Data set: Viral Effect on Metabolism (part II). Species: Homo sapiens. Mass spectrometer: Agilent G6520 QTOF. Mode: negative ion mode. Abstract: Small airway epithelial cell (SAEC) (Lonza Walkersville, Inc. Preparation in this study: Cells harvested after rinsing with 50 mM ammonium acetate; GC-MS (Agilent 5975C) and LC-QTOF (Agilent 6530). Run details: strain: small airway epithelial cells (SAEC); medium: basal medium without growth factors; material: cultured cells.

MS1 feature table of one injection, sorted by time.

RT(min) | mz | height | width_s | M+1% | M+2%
10.00 | 1105.003 | 1.5e3 | 47 | - | -
10.00 | 1007.058 | 9.9e2 | 61 | - | -
10.02 | 231.062 | 2.9e3 | 32 | - | -
10.02 | 432.947 | 2.9e3 | 57 | - | -
10.02 | 932.131 | 2.6e3 | 64 | - | -
10.02 | 585.077 | 1.5e3 | 29 | - | -
10.02 | 847.152 | 1.3e3 | 30 | - | -
10.02 | 494.962 | 1.2e3 | 26 | - | -
10.02 | 429.039 | 1.1e3 | 10 | - | -
10.04 | 233.060 | 1.1e3 | 7 | - | -
10.05 | 435.005 | 2.2e3 | 50 | - | -
10.05 | 990.090 | 1.6e3 | 55 | - | -
10.05 | 447.178 | 1.2e3 | 17 | - | -
10.05 | 258.847 | 1.1e3 | 7 | - | -
10.07 | 148.981 | 2.8e3 | 31 | - | -
10.07 | 174.106 | 1.8e3 | 43 | - | -
10.07 | 631.055 | 1.3e3 | 8 | - | -
10.07 | 576.888 | 9.9e2 | 10 | - | -
10.07 | 947.101 | 9.7e2 | 69 | - | -
10.09 | 1191.209 | 3.5e3 | 62 | 40 | -
10.09 | 1010.028 | 3.0e3 | 74 | 43 | -
10.09 | 460.971 | 1.5e3 | 21 | - | -
10.09 | 221.012 | 1.5e3 | 16 | - | -
10.09 | 456.992 | 1.1e3 | 36 | - | -
10.09 | 573.097 | 1.1e3 | 9 | - | -
10.10 | 379.048 | 3.2e3 | 51 | - | -
10.10 | 693.027 | 2.4e3 | 28 | - | -
10.10 | 695.027 | 2.2e3 | 41 | - | -
10.10 | 516.935 | 1.5e3 | 40 | - | -
10.10 | 752.983 | 1.4e3 | 28 | - | -
10.10 | 491.145 | 1.4e3 | 19 | - | -
10.10 | 779.009 | 1.2e3 | 8 | - | -
10.10 | 375.992 | 1.1e3 | 18 | - | -
10.10 | 750.983 | 1.1e3 | 43 | - | -
10.12 | 931.361 | 1.6e3 | 50 | - | -
10.12 | 489.062 | 1.4e3 | 8 | - | -
10.12 | 706.147 | 1.4e3 | 22 | - | -
10.12 | 461.050 | 1.4e3 | 38 | - | -
10.12 | 953.105 | 1.4e3 | 13 | - | -
10.12 | 777.015 | 1.2e3 | 8 | - | -
10.12 | 518.931 | 1.1e3 | 46 | - | -
10.14 | 429.044 | 2.4e3 | 12 | - | -
10.14 | 481.034 | 1.9e3 | 20 | - | -
10.14 | 446.074 | 1.9e3 | 51 | - | -
10.14 | 513.030 | 1.2e3 | 9 | - | -
10.14 | 955.106 | 1.2e3 | 11 | - | -
10.14 | 112.985 | 1.0e3 | 49 | - | -
10.15 | 459.052 | 3.2e3 | 39 | - | -
10.15 | 719.057 | 2.1e3 | 11 | - | -
10.15 | 458.978 | 2.1e3 | 21 | - | -
10.15 | 378.053 | 1.7e3 | 24 | - | -
10.15 | 721.059 | 1.5e3 | 8 | - | -
10.15 | 480.957 | 1.4e3 | 14 | - | -
10.15 | 966.231 | 1.2e3 | 19 | - | -
10.15 | 719.129 | 1.2e3 | 14 | - | -
10.15 | 741.036 | 1.2e3 | 5 | - | -
10.17 | 193.008 | 3.0e3 | 16 | - | -
10.17 | 359.023 | 2.7e3 | 22 | - | -
10.17 | 401.025 | 2.7e3 | 18 | - | -
10.17 | 895.149 | 2.3e3 | 9 | 41 | 88
10.17 | 667.140 | 1.6e3 | 11 | - | -
10.17 | 477.048 | 1.6e3 | 12 | - | -
10.17 | 979.136 | 1.5e3 | 4 | - | -
10.17 | 565.020 | 1.3e3 | 14 | - | -
10.17 | 491.140 | 1.3e3 | 13 | - | -
10.17 | 689.122 | 1.3e3 | 12 | - | -
10.17 | 1157.230 | 1.1e3 | 7 | - | -
10.17 | 222.936 | 1.1e3 | 19 | - | -
10.17 | 493.131 | 1.0e3 | 9 | - | -
10.17 | 1041.064 | 1.0e3 | 6 | - | -
10.19 | 921.183 | 2.9e3 | 7 | - | -
10.19 | 483.019 | 2.2e3 | 15 | - | -
10.19 | 659.113 | 1.8e3 | 18 | - | -
10.19 | 461.112 | 1.6e3 | 8 | - | -
10.19 | 462.988 | 1.3e3 | 19 | - | -
10.19 | 537.074 | 1.2e3 | 8 | - | -
10.19 | 1155.223 | 1.1e3 | 6 | - | -
10.20 | 631.165 | 3.3e3 | 11 | - | -
10.20 | 393.067 | 2.6e3 | 11 | - | -
10.20 | 663.089 | 2.6e3 | 25 | - | -
10.20 | 432.098 | 1.5e3 | 8 | - | -
10.20 | 111.006 | 1.4e3 | 6 | - | -
10.20 | 599.094 | 1.2e3 | 11 | - | -
10.20 | 737.131 | 1.1e3 | 9 | - | -
10.20 | 595.112 | 1.1e3 | 6 | - | -
10.22 | 422.996 | 3.1e3 | 19 | - | -
10.22 | 923.173 | 2.0e3 | 16 | - | -
10.22 | 909.382 | 1.7e3 | 43 | - | -
10.22 | 691.185 | 1.3e3 | 7 | - | -
10.22 | 1183.245 | 1.3e3 | 33 | - | -
10.22 | 190.992 | 1.2e3 | 14 | - | -
10.22 | 869.263 | 1.1e3 | 13 | - | -
10.22 | 127.001 | 1.1e3 | 10 | - | -
10.23 | 453.089 | 2.7e3 | 13 | - | -
10.23 | 1097.270 | 2.6e3 | 17 | 46 | 69
10.23 | 715.150 | 1.9e3 | 12 | - | -
10.23 | 419.072 | 1.8e3 | 5 | - | -
10.23 | 705.056 | 1.7e3 | 10 | - | -
10.23 | 1181.260 | 1.7e3 | 22 | - | -
10.23 | 390.118 | 1.4e3 | 12 | - | -
